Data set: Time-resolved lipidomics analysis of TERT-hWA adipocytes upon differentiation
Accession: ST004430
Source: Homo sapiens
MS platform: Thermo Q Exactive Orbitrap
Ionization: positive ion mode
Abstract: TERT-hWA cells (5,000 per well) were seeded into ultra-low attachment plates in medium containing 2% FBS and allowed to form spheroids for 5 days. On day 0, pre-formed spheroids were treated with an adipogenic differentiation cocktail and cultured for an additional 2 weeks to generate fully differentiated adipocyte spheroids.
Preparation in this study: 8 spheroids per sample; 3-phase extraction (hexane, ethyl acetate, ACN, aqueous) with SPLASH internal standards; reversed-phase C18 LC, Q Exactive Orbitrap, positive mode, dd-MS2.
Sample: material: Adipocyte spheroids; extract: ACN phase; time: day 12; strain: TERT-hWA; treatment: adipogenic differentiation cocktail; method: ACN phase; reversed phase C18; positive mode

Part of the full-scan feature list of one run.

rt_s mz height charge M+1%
193 560.4164 6.5e4 - -
193 616.8165 2.6e4 - -
193 317.8858 2.6e4 - -
193 634.8020 2.3e4 - -
196 329.2452 1.2e5 - -
196 360.3628 6.1e4 - -
196 348.3111 5.8e4 - -
196 442.8277 3.3e4 - -
199 518.3229 1.6e5 - -
199 320.2799 7.8e4 - -
199 399.3949 7.4e4 - -
199 376.3189 6.7e4 - -
199 446.2909 4.6e4 - -
199 273.2212 2.7e4 - -
201 755.3435 5.6e4 - -
201 677.3277 5.1e4 - -
201 620.7761 3.2e4 - -
201 511.3889 3.1e4 - -
201 314.2327 2.9e4 - -
201 290.1349 2.9e4 - -
201 261.2217 2.7e4 - -
201 283.2263 2.7e4 - -
201 318.1663 2.6e4 - -
201 330.2281 2.6e4 - -
204 550.3757 1.3e5 - -
204 376.2698 1.1e5 - -
204 452.3378 1.1e5 1 31
204 333.3002 1.1e5 1 18
204 687.3573 9.3e4 - -
204 567.3559 8.9e4 - -
204 527.3870 8.1e4 - -
204 609.3407 7.5e4 - -
204 397.3794 6.4e4 - -
204 671.3313 6.3e4 - -
204 409.2931 4.9e4 - -
204 555.3968 3.5e4 - -
204 649.3482 3.5e4 - -
204 295.9570 3.3e4 - -
204 306.1915 2.5e4 - -
204 394.2592 2.4e4 - -
204 405.2642 2.2e4 - -
204 284.2223 2.1e4 - -
204 491.8757 1.9e4 - -
207 450.3219 9.0e4 1 39
207 374.3037 5.8e4 - -
207 432.3696 4.9e4 - -
207 273.1389 3.1e4 - -
207 430.2653 3.0e4 - -
207 457.2340 2.7e4 - -
207 276.1809 2.4e4 - -
207 391.1076 2.2e4 - -
207 280.2485 2.2e4 - -
209 439.3830 1.4e5 - -
209 486.3464 1.4e5 - -
209 418.3169 6.0e4 - -
212 472.3638 1.2e5 - -
212 311.2560 1.1e5 - -
212 448.3638 6.8e4 - -
212 466.4110 4.9e4 - -
212 254.2482 2.4e4 - -
215 330.3369 7.7e4 - -
215 377.3265 6.4e4 - -
215 411.1725 4.4e4 - -
217 395.3566 1.2e5 - -
217 637.3058 1.1e5 - -
217 422.3847 1.0e5 1 26
217 614.3329 7.1e4 - -
217 358.2954 2.5e4 - -
217 336.2384 2.3e4 - -
220 659.2879 1.5e5 - -
220 456.2305 9.4e4 - -
220 427.2459 2.9e4 - -
220 389.2689 2.7e4 - -
223 328.3577 1.5e5 - -
223 428.3378 1.1e5 - -
223 420.2590 4.2e4 - -
223 357.2041 2.3e4 - -
223 253.2163 2.2e4 - -
226 514.8764 2.0e4 - -
228 409.3147 2.6e4 - -
228 323.1903 2.4e4 - -
228 318.2428 2.1e4 - -
231 327.1420 1.8e4 - -
234 716.5526 1.1e5 - -
234 414.2714 2.4e4 - -
236 438.2986 1.4e5 - -
236 524.3751 9.4e4 - -
236 372.8823 9.0e4 - -
236 777.5450 9.0e4 - -
239 446.3478 1.4e5 - -
239 477.2438 1.1e5 - -
239 474.3789 9.1e4 - -
239 424.8976 8.1e4 - -
239 356.9099 8.0e4 - -
239 384.3115 6.8e4 - -
239 292.8637 5.7e4 - -
239 482.3614 5.4e4 - -
239 510.3556 5.1e4 - -
239 252.1811 3.4e4 - -
239 269.1750 3.2e4 - -
239 446.8265 3.0e4 - -
239 251.1276 2.6e4 - -
242 733.5193 1.5e5 - -
242 440.8699 8.3e4 - -
242 329.3610 3.9e4 - -
242 496.8269 3.6e4 - -
242 482.8561 3.6e4 - -
242 314.2329 3.1e4 - -
242 644.8327 3.0e4 - -
244 425.2671 9.6e4 - -
244 508.8576 6.4e4 - -
244 478.4398 6.0e4 - -
244 408.2603 3.4e4 - -
244 320.2798 3.3e4 - -
244 554.7859 3.0e4 - -
244 401.4107 2.9e4 - -
247 576.8450 4.1e4 - -
247 388.2549 2.8e4 - -
247 266.1391 2.3e4 - -
247 331.2027 2.2e4 - -
252 390.2126 3.3e4 - -
252 301.2935 3.1e4 - -
252 378.3347 3.1e4 - -
252 564.8148 2.8e4 - -
252 428.3742 2.6e4 - -
255 275.2374 3.4e4 - -
255 422.3483 3.3e4 - -
255 328.2484 2.4e4 - -
255 285.1312 2.4e4 - -
255 309.2839 2.3e4 - -
258 335.2557 2.5e4 - -
260 574.3750 1.3e5 - -
260 354.3368 5.6e4 - -
260 504.3700 5.6e4 - -
260 634.8022 2.7e4 - -
263 385.3790 5.5e4 - -
263 356.3528 5.3e4 - -
263 352.2336 3.3e4 - -
266 358.3320 8.1e4 - -
266 330.3006 5.4e4 - -
266 500.7865 2.5e4 - -
266 339.2878 2.4e4 - -
266 342.3371 2.3e4 - -
266 297.2792 2.1e4 - -
268 441.3006 8.7e4 - -
268 422.3041 3.1e4 - -
268 453.3413 2.5e4 - -
268 423.2914 2.4e4 - -
271 485.3270 1.4e5 - -
271 391.3417 6.3e4 - -
271 604.7911 2.7e4 - -
274 334.2953 3.2e4 - -
274 307.8572 2.7e4 - -
276 1008.7425 8.7e4 - -
276 420.2602 3.0e4 - -
276 323.1904 2.8e4 - -
276 498.2774 2.4e4 - -
276 356.3164 2.4e4 - -
279 964.7153 1.4e5 - -
279 385.2354 8.4e4 - -
279 453.8617 2.7e4 - -
279 566.8150 2.7e4 - -
282 347.3160 1.0e5 - -
282 365.3460 1.0e5 - -
282 390.2492 3.3e4 - -
282 336.2383 2.9e4 - -
282 266.1390 2.4e4 - -
285 920.6893 1.6e5 1 54
287 386.3266 1.1e5 - -
287 379.2822 6.8e4 - -
287 482.8563 3.6e4 - -
287 332.2435 2.6e4 - -
290 325.2715 5.9e4 - -
290 389.2092 5.2e4 - -
290 272.9448 2.8e4 - -
293 563.0695 1.2e5 - -
293 328.2485 3.2e4 - -
293 265.1800 3.0e4 - -
293 267.1589 2.8e4 - -
293 311.2949 2.7e4 - -
295 548.3942 1.5e5 - -
295 363.2533 1.4e5 1 32
295 813.5740 9.0e4 - -
295 450.3797 4.4e4 - -
295 488.3744 3.9e4 - -
295 292.2122 3.1e4 - -
295 406.2446 2.7e4 - -
298 533.7184 1.4e5 3 87
298 309.2041 3.4e4 - -
298 306.1916 3.2e4 - -
298 295.2269 3.0e4 - -
301 429.4058 1.5e5 1 28
301 519.0433 1.3e5 3 109
301 356.2796 1.1e5 - -
301 377.2692 6.4e4 - -
301 834.7663 3.0e4 - -
301 307.8570 3.0e4 - -
301 352.1032 2.5e4 - -
303 504.3685 1.2e5 - -
303 362.3633 7.4e4 - -
